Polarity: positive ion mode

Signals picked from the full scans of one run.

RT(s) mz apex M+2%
2735 552.428 7.9e3 -
2735 189.018 6.2e3 -
2735 143.117 5.4e3 -
2739 583.414 3.8e4 -
2739 300.713 1.1e4 -
2739 301.215 7.0e3 -
2741 380.042 4.0e3 -
2743 650.439 1.1e4 -
2745 376.031 1.5e4 -
2745 553.596 8.1e3 -
2746 378.031 2.3e4 -
2746 235.177 1.5e4 -
2748 394.307 1.0e4 -
2750 1123.714 3.9e3 -
2752 810.399 1.2e4 -
2752 810.433 1.0e4 -
2754 236.184 3.6e4 -
2756 658.416 1.2e4 -
2756 249.181 4.7e3 -
2758 377.041 4.2e4 -
2758 376.030 2.0e4 -
2758 142.097 1.5e4 -
2758 143.118 5.2e3 -
2758 1118.659 4.0e3 -
2760 188.019 8.8e3 -
2760 551.351 8.8e3 -
2760 750.478 4.7e3 -
2760 380.023 4.2e3 -
2760 610.207 3.0e3 -
2762 376.042 2.2e4 -
2762 304.641 8.2e3 -
2762 394.328 7.2e3 -
2762 304.646 5.6e3 -
2764 377.041 4.0e4 -
2766 610.268 6.1e3 -
2766 779.526 5.0e3 -
2772 142.097 9.1e3 -
2772 249.181 7.3e3 -
2772 778.570 3.4e3 -
2774 1253.530 6.1e3 -
2776 345.282 7.2e3 -
2778 1214.780 9.8e3 -
2778 672.423 8.8e3 -
2778 380.041 4.4e3 -
2780 565.404 3.7e4 -
2780 787.604 1.0e4 -
2780 676.455 7.7e3 -
2782 235.165 6.0e3 -
2782 796.557 3.5e3 -
2784 300.713 9.0e3 -
2784 143.118 8.2e3 -
2784 394.312 7.0e3 -
2784 1083.688 6.7e3 -
2784 570.324 4.4e3 -
2786 236.184 3.7e4 -
2786 541.281 2.1e4 -
2786 381.035 1.3e4 -
2786 327.271 9.3e3 -
2786 540.600 6.1e3 -
2788 624.387 1.0e4 -
2788 1126.682 5.1e3 -
2790 612.207 5.4e3 -
2792 188.019 7.8e3 -
2792 811.382 7.3e3 -
2792 394.320 6.9e3 -
2792 643.587 5.0e3 -
2794 1071.567 1.7e4 -
2794 142.097 1.0e4 -
2794 540.955 5.1e3 -
2794 732.523 3.6e3 -
2795 470.357 1.3e4 -
2797 1111.126 8.8e3 -
2797 610.305 3.0e3 -
2799 376.032 3.0e4 -
2801 300.708 9.4e3 -
2801 782.587 7.4e3 -
2803 1111.628 6.8e3 -
2805 338.341 9.9e3 -
2805 615.404 8.1e3 -
2805 614.486 3.9e3 -
2807 236.184 4.1e4 -
2807 602.438 2.0e4 -
2807 378.041 1.8e4 -
2807 810.611 5.2e3 -
2807 778.556 4.6e3 -
2809 583.414 3.2e4 -
2809 599.409 2.7e4 -
2809 728.522 2.2e4 -
2809 266.232 1.9e4 -
2809 646.379 1.0e4 -
2809 188.019 7.6e3 -
2809 633.415 6.0e3 -
2809 301.211 4.8e3 -
2809 610.211 4.0e3 -
2811 300.713 1.8e4 -
2811 601.444 1.3e4 -
2811 300.709 7.0e3 -
2811 1139.588 5.6e3 -
2813 379.038 3.2e4 -
2813 300.718 5.4e3 -
